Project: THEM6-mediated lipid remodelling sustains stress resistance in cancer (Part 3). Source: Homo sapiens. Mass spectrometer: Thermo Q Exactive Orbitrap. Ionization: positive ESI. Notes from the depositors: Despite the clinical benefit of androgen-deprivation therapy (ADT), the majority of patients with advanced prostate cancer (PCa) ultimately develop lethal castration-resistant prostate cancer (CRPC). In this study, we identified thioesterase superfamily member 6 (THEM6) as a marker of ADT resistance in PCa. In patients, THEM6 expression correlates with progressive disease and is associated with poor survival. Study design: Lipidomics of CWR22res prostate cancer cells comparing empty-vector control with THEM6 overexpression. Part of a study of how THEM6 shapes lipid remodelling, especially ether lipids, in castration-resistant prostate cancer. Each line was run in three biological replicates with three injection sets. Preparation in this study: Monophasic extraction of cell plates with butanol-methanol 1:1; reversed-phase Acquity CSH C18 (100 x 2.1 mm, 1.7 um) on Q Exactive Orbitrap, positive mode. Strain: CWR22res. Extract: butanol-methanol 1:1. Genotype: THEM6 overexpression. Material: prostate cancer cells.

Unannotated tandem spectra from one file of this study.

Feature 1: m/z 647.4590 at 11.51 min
# ProductMz,Abund
76.0078,10
90.9570,9
100.0611,10
647.4533,100

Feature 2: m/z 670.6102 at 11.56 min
# ProductMz,Abund
54.8414,6
68.5763,7
69.0364,6
82.3921,7
91.2905,9
91.2958,8
104.3241,7
165.3877,7
249.5077,9
249.5346,8
275.6541,8
346.5323,9
382.4922,9
459.3663,7
670.6074,100

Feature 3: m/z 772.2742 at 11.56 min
# ProductMz,Abund
99.0150,27
104.8934,24
148.9191,26
184.0726,47
221.0832,52
225.0417,45
239.0941,100
295.1025,46
299.0612,39
338.9348,28
342.2079,32
369.1208,41
394.2115,29
422.7524,32
534.6899,36
623.4952,33

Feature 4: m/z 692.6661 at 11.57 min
# ProductMz,Abund
151.9941,18
204.0983,16
264.2668,100
619.3317,20
630.6119,52
633.0317,20

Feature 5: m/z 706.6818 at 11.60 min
# ProductMz,Abund
55.0626,8
59.0605,100
89.0608,8
641.9361,11

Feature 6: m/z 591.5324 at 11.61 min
# ProductMz,Abund
57.0769,15
64.0731,18
244.0957,22
591.5352,100

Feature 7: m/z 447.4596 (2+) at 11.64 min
# ProductMz,Abund
65.6438,1
71.0852,2
72.8919,1
73.7987,1
74.0600,2
75.0842,1
80.2748,1
91.2930,2
100.1772,1
100.3098,1
101.3939,1
104.3689,1
110.2514,1
115.1530,1
134.6492,1
135.6613,1
268.2987,14
283.8000,2
287.3045,2
296.8098,6
314.3292,5
314.8310,2
330.0510,1
340.3201,16
341.3542,10
438.4529,8
438.9493,7
439.4478,2
447.4581,100
554.5923,2
555.2187,1
636.0824,1

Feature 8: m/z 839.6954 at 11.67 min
# ProductMz,Abund
293.0229,74
313.1486,79
371.8882,81
423.7704,84
529.9497,86
593.5923,82
839.6888,100

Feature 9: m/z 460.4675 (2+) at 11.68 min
# ProductMz,Abund
68.8077,8
75.8875,6
91.2933,15
94.3942,7
97.3258,7
108.0224,7
116.9623,10
126.3803,7
178.3997,9
191.7590,9
198.3435,8
206.9117,9
242.4765,9
271.1351,7
276.9769,8
314.3300,12
341.3515,10
356.6304,9
437.4023,8
451.9538,10
460.4670,100

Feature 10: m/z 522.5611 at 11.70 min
# ProductMz,Abund
65.0502,6
67.9494,6
141.9365,7
158.0430,8
522.5590,100

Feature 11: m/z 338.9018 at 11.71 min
# ProductMz,Abund
68.5198,2
71.4407,2
85.6643,2
97.5110,2
129.6557,2
142.9476,100

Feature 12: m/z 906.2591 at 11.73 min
# ProductMz,Abund
85.0779,14
119.0786,15
148.9436,17
151.8118,14
155.8183,15
159.1154,16
184.0730,62
225.0430,23
239.0941,40
274.9424,18
295.1031,17
299.0613,50
355.0689,100
359.0272,78
361.3504,19
429.0332,21
429.0838,92
585.4464,15
628.4254,17
629.9346,17

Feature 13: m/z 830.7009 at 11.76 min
# ProductMz,Abund
184.0728,100
830.6963,7

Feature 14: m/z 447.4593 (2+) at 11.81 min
# ProductMz,Abund
67.4292,3
77.0590,4
122.1980,4
201.8467,4
207.3785,4
268.2985,10
329.7270,4
340.3198,13
341.3503,5
381.8559,5
438.4466,5
438.9489,7
447.4587,100
474.4897,4
599.6993,4
783.9693,4
856.6778,4

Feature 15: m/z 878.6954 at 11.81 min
# ProductMz,Abund
77.9156,31
78.0413,26
88.1198,35
184.0734,37
346.9023,30
355.9096,31
819.6172,100

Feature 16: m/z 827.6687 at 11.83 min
# ProductMz,Abund
176.0263,35
196.7634,39
278.1189,38
291.8037,42
357.3128,39
432.2171,40
460.1884,37
465.4114,46
768.5873,100

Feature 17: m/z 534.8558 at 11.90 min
# ProductMz,Abund
117.8810,5
142.9477,89
169.1196,6
223.7712,7
240.9238,100

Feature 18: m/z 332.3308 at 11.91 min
# ProductMz,Abund
75.9847,4
79.1041,4
86.8754,4
91.0542,4
149.0596,32
176.1037,5
332.3300,100

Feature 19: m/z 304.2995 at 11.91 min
# ProductMz,Abund
111.1165,44
164.9298,9
199.1687,21
304.2986,100

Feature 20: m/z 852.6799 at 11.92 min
# ProductMz,Abund
99.1111,30
113.9020,41
130.9288,34
289.9373,41
454.3275,37
481.7597,35
793.6047,82
852.6694,100

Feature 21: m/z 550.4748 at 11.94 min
# ProductMz,Abund
132.0925,73
134.8269,60
144.0934,100
159.1233,57
198.1396,65
206.1801,63
232.8126,58
253.1940,71
268.2179,91
504.5905,71

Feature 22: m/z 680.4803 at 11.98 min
# ProductMz,Abund
168.1829,21
355.0060,20
505.1020,21
551.3281,68
607.3905,100
663.4477,75

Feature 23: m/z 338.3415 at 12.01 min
# ProductMz,Abund
67.9089,3
142.9476,100
170.1267,3
246.1702,3
338.3397,12

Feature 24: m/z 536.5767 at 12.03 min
# ProductMz,Abund
57.0726,2
116.9624,2
229.8451,3
312.7392,3
343.1933,3
456.0831,3
536.5756,100

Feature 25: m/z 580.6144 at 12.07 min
# ProductMz,Abund
52.8907,66
54.4522,67
60.8012,76
62.5457,93
63.7176,71
91.2911,87
110.7853,85
125.4676,84
192.2217,87
223.2754,85
223.3699,83
318.4366,100
325.3597,89
373.4801,93

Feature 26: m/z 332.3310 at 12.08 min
# ProductMz,Abund
91.0536,5
149.0591,27
187.1177,3
203.1270,6
320.0276,4
332.3297,100

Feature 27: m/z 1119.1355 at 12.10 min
# ProductMz,Abund
105.0209,10
163.1039,10
536.5753,100
838.3770,12

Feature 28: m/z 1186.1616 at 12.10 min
# ProductMz,Abund
273.8141,16
301.1426,17
313.2745,100
314.2746,79
566.5576,58
567.5602,55
804.1248,19

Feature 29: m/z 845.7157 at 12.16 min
# ProductMz,Abund
106.8980,3
184.0727,100
185.0759,13
219.1162,3
251.0030,3
309.2664,4
389.9780,3
845.7090,9

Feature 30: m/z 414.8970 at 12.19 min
# ProductMz,Abund
101.0413,3
109.8536,3
109.9464,3
120.9657,100
218.9430,17
239.9398,3
393.7719,3
401.3681,3

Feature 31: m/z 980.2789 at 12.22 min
# ProductMz,Abund
73.0469,14
76.0383,14
91.0575,14
154.1941,15
158.0220,15
167.0552,16
221.0847,23
239.0945,40
281.0472,18
299.0604,100
342.8443,15
355.0681,53
359.0276,51
429.0872,51
503.1070,29
582.0341,18
711.9991,17
730.1449,17

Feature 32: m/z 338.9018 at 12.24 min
# ProductMz,Abund
142.9477,100
203.0400,3
276.1918,2

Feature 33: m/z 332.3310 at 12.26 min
# ProductMz,Abund
65.9218,5
91.0540,6
149.0593,31
169.1531,4
216.7947,5
233.2466,5
332.3298,100

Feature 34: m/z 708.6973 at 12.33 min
# ProductMz,Abund
59.0606,100
81.9477,13
105.0741,15
120.9662,44
218.9429,61
262.0413,17
661.3051,18

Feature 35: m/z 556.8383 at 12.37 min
# ProductMz,Abund
58.9995,3
164.9296,11
244.8959,5
262.9061,100
262.9331,8
481.1414,6

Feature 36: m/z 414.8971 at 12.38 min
# ProductMz,Abund
120.9657,100
218.9417,13
311.0704,3
366.1012,3

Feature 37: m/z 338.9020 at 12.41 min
# ProductMz,Abund
124.1399,2
142.9477,100
240.9237,3

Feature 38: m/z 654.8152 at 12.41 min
# ProductMz,Abund
61.0915,4
78.9015,6
164.9297,7
193.1017,5
262.9062,100
341.0580,6
360.8835,14
595.0879,6

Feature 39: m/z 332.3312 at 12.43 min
# ProductMz,Abund
50.9685,3
56.0582,3
91.0537,4
119.8844,4
122.0314,4
149.0596,19
156.9728,3
180.7960,4
203.1267,4
332.3298,100

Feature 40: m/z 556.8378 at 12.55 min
# ProductMz,Abund
164.9296,11
244.8954,6
262.9060,100
270.2283,5
422.4002,5
549.0739,6
